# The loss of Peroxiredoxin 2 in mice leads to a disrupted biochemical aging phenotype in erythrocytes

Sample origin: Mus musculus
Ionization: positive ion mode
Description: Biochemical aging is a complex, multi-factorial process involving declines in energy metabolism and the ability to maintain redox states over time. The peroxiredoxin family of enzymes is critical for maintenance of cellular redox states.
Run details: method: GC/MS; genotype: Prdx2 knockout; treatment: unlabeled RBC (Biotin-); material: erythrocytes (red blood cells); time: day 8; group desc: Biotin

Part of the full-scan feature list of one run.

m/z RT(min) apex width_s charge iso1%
98.0 4.34 8.1e4 2 - -
79.1 4.34 7.3e4 2 - -
129.3 4.35 1.7e5 1 - -
60.1 4.35 1.0e5 1 - -
286.3 4.35 9.3e4 2 - -
205.5 4.36 6.9e4 1 - -
65.5 4.37 3.1e5 1 - -
132.1 4.37 3.1e5 1 - -
144.1 4.37 3.0e5 1 - -
86.2 4.37 2.2e5 1 - -
114.3 4.37 2.0e5 1 - -
203.1 4.37 2.0e5 1 - -
99.1 4.37 9.6e4 1 - -
208.3 4.37 8.9e4 2 - -
113.2 4.37 6.8e4 2 - -
188.3 4.37 2.9e5 2 - -
60.1 4.37 2.8e5 1 - -
129.0 4.37 2.8e5 1 - -
56.1 4.37 2.5e5 1 - -
175.3 4.37 1.9e5 1 - -
187.6 4.37 1.7e5 1 - -
105.1 4.37 1.7e5 1 1 13
143.0 4.37 1.4e5 1 - -
51.1 4.37 1.2e5 2 - -
151.2 4.37 1.1e5 1 1 11
85.0 4.37 9.4e4 1 - -
204.2 4.37 8.2e4 1 - -
112.8 4.37 8.1e4 1 - -
128.2 4.37 7.5e4 2 - -
62.1 4.37 7.4e4 1 - -
94.1 4.37 7.2e4 1 - -
53.0 4.38 1.3e5 1 - -
217.2 4.38 1.0e5 1 - -
54.2 4.38 8.2e4 1 - -
96.1 4.38 7.1e4 3 - -
72.4 4.40 2.1e5 2 - -
281.2 4.40 1.5e5 3 - -
96.0 4.42 7.3e4 2 - -
220.1 4.43 1.4e5 1 - -
205.1 4.43 9.3e4 2 - -
103.0 4.44 2.9e5 1 - -
132.9 4.44 2.4e5 2 - -
205.3 4.44 1.2e5 2 - -
265.3 4.44 1.2e5 1 - -
117.1 4.44 1.0e5 2 - -
103.9 4.44 7.1e4 1 - -
115.0 4.44 7.0e4 1 - -
133.2 4.44 1.3e5 2 - -
219.0 4.44 9.0e4 1 - -
220.6 4.44 1.7e5 1 - -
170.2 4.45 7.2e4 3 - -
65.7 4.45 7.7e4 2 - -
187.1 4.47 9.9e4 1 - -
205.0 4.47 8.3e4 2 - -
205.9 4.47 7.8e4 1 - -
51.1 4.47 6.9e4 3 - -
177.2 4.47 2.7e5 1 - -
144.2 4.47 2.6e5 1 - -
70.1 4.47 2.4e5 2 - -
189.2 4.47 2.4e5 1 - -
101.1 4.47 2.1e5 1 - -
133.1 4.47 2.1e5 1 - -
86.1 4.47 1.6e5 1 - -
84.0 4.47 1.6e5 1 - -
286.2 4.47 1.6e5 1 - -
287.2 4.47 1.4e5 1 1 22
176.1 4.47 1.2e5 1 - -
81.0 4.47 1.2e5 1 - -
87.1 4.47 1.2e5 1 - -
88.1 4.47 1.2e5 1 - -
60.0 4.47 1.1e5 2 - -
241.5 4.47 1.0e5 3 - -
218.3 4.47 9.9e4 1 - -
270.9 4.47 9.4e4 1 - -
99.2 4.47 8.3e4 2 - -
198.2 4.47 8.2e4 2 - -
219.0 4.47 8.1e4 2 - -
197.2 4.47 8.1e4 1 - -
89.1 4.47 8.0e4 1 - -
241.0 4.47 7.8e4 1 - -
135.1 4.47 7.0e4 3 - -
119.1 4.47 6.9e4 2 - -
318.1 4.48 3.3e5 1 - -
107.0 4.48 2.2e5 1 1 8
145.3 4.48 2.2e5 1 - -
151.1 4.48 1.9e5 1 - -
55.2 4.48 1.9e5 1 - -
190.1 4.48 1.6e5 2 - -
226.2 4.48 1.6e5 1 - -
57.1 4.48 1.5e5 1 - -
152.2 4.48 1.3e5 1 - -
180.2 4.48 1.3e5 1 1 15
61.2 4.48 1.2e5 1 - -
117.0 4.48 1.0e5 2 - -
179.4 4.48 9.6e4 1 - -
114.0 4.48 8.6e4 1 - -
115.2 4.48 8.0e4 2 - -
217.8 4.48 7.7e4 2 - -
106.1 4.48 7.6e4 1 - -
96.1 4.48 7.3e4 3 - -
54.2 4.48 6.8e4 1 - -
178.2 4.48 6.8e4 1 - -
116.1 4.48 6.7e4 1 - -
101.4 4.48 1.3e5 2 - -
319.1 4.48 1.3e5 2 - -
63.0 4.48 1.3e5 1 - -
223.2 4.48 8.8e4 1 - -
267.1 4.49 1.3e5 2 - -
68.3 4.49 7.1e4 1 - -
206.3 4.49 1.3e5 3 - -
209.1 4.49 1.1e5 4 - -
283.2 4.50 6.9e4 1 - -
281.1 4.51 1.3e5 4 - -
149.1 4.51 9.8e4 2 - -
115.8 4.55 9.7e4 1 - -
116.3 4.55 7.8e4 2 - -
119.5 4.58 7.1e4 2 - -
99.7 4.60 9.5e4 2 - -
69.0 4.61 1.7e5 10 - -
133.0 4.61 1.3e5 2 - -
170.1 4.61 9.2e4 3 - -
144.8 4.61 9.0e4 2 - -
131.1 4.62 1.9e5 1 - -
218.2 4.62 1.4e5 1 - -
71.2 4.62 1.3e5 2 - -
66.8 4.62 1.1e5 1 - -
189.1 4.62 1.0e5 2 - -
145.5 4.62 1.6e5 1 - -
58.1 4.62 1.2e5 1 - -
55.2 4.62 6.7e4 4 - -
102.0 4.64 1.4e5 1 - -
76.6 4.64 1.0e5 2 - -
168.0 4.64 8.4e4 1 - -
191.2 4.64 1.6e5 1 - -
103.1 4.64 6.7e4 1 - -
280.7 4.64 8.0e4 2 - -
163.1 4.66 1.5e5 1 - -
190.3 4.66 8.5e4 2 - -
134.2 4.66 7.5e4 1 - -
151.0 4.69 1.1e5 2 - -
66.1 4.69 1.1e5 2 - -
142.2 4.70 2.1e5 2 - -
57.1 4.70 1.6e5 1 - -
54.1 4.70 1.4e5 1 - -
203.2 4.71 2.5e5 1 1 20
101.0 4.71 1.8e5 1 - -
55.1 4.71 1.8e5 1 - -
116.1 4.71 1.6e5 1 - -
71.2 4.71 1.9e5 1 - -
50.3 4.71 7.1e4 1 - -
82.2 4.73 9.9e4 3 - -
99.1 4.74 3.3e5 1 - -
131.1 4.74 2.8e5 1 - -
270.2 4.74 2.3e5 1 1 28
107.1 4.74 2.1e5 1 - -
125.8 4.74 2.0e5 1 - -
50.3 4.74 1.7e5 1 - -
60.1 4.74 1.5e5 1 - -
53.2 4.74 1.4e5 2 - -
98.4 4.74 1.2e5 1 - -
135.1 4.74 1.1e5 1 - -
193.1 4.74 1.1e5 3 - -
50.9 4.74 1.1e5 2 - -
269.2 4.74 1.1e5 1 - -
112.2 4.74 7.7e4 1 - -
100.1 4.74 3.1e5 1 - -
195.8 4.74 2.0e5 1 - -
149.1 4.74 2.0e5 2 - -
145.1 4.74 1.9e5 2 - -
81.0 4.74 1.7e5 1 - -
104.1 4.74 1.7e5 1 - -
194.9 4.74 1.6e5 1 - -
97.0 4.74 1.5e5 1 - -
61.1 4.74 1.3e5 2 - -
64.0 4.74 1.2e5 1 - -
53.0 4.74 1.1e5 2 - -
90.0 4.74 1.1e5 1 - -
81.9 4.74 9.5e4 2 - -
111.2 4.74 9.1e4 1 - -
52.1 4.74 8.4e4 3 - -
193.9 4.74 7.7e4 2 - -
187.2 4.74 7.7e4 1 - -
65.1 4.74 6.6e4 1 - -
91.0 4.75 2.0e5 1 - -
119.3 4.75 1.9e5 3 - -
89.1 4.75 1.4e5 1 - -
126.2 4.75 1.3e5 2 - -
68.2 4.75 1.1e5 2 - -
94.1 4.76 1.6e5 2 - -
103.1 4.76 1.5e5 2 - -
218.2 4.76 1.3e5 1 - -
101.4 4.76 1.3e5 2 - -
132.5 4.76 1.3e5 1 - -
114.2 4.76 1.2e5 3 - -
191.1 4.76 1.1e5 2 - -
87.8 4.76 9.9e4 1 - -
146.2 4.76 2.6e5 2 - -
133.1 4.76 1.3e5 4 - -
66.0 4.76 1.2e5 3 - -
189.2 4.76 8.1e4 3 - -
